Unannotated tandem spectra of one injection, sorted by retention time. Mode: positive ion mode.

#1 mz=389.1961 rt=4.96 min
(93.0704 16%); (95.0861 18%); (107.0860 22%); (109.1015 15%); (119.0858 18%); (133.1015 15%); (145.1018 19%); (157.1017 19%); (161.0963 17%); (199.1127 15%); (311.1642 21%); (315.1956 18%); (329.1755 16%); (357.1753 26%); (357.2060 30%); (371.1848 15%); (371.2237 22%); (389.1944 100%)

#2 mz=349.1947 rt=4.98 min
(107.0861 63%); (121.1016 62%); (145.1018 65%); (159.1173 64%); (173.0963 69%); (187.1123 75%); (215.1067 79%); (229.1225 100%); (243.1385 63%); (257.1173 72%); (257.1551 62%); (271.1353 71%); (271.1689 80%); (289.1450 77%); (299.1657 80%); (317.1403 81%); (317.1768 79%); (331.1917 88%)

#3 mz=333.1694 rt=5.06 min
(95.0859 15%); (109.1014 14%); (119.0857 15%); (157.1014 14%); (161.0963 14%); (199.1122 17%); (213.1274 23%); (227.1079 13%); (241.0861 14%); (241.1222 20%); (255.1382 23%); (259.1328 15%); (273.1129 15%); (273.1490 27%); (301.1443 25%); (301.1802 15%); (315.1962 23%); (333.1684 100%)

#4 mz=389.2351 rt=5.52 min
(81.0705 14%); (93.0706 16%); (95.0861 18%); (105.0704 16%); (107.0862 13%); (119.0862 14%); (121.1017 14%); (133.1016 15%); (145.1014 13%); (157.1022 17%); (173.1326 15%); (175.1127 14%); (311.2014 13%); (343.2282 28%); (357.1705 17%); (357.2085 15%); (371.2227 32%); (389.2322 100%)

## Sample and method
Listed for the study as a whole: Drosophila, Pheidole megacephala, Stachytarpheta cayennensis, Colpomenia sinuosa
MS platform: Q Exactive
Preparation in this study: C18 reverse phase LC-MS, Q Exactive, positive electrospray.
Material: seawater dissolved organic matter
Latitude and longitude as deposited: 21.64 N, 158.06 W
Method: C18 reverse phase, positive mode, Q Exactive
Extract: methanol (100%)
Project: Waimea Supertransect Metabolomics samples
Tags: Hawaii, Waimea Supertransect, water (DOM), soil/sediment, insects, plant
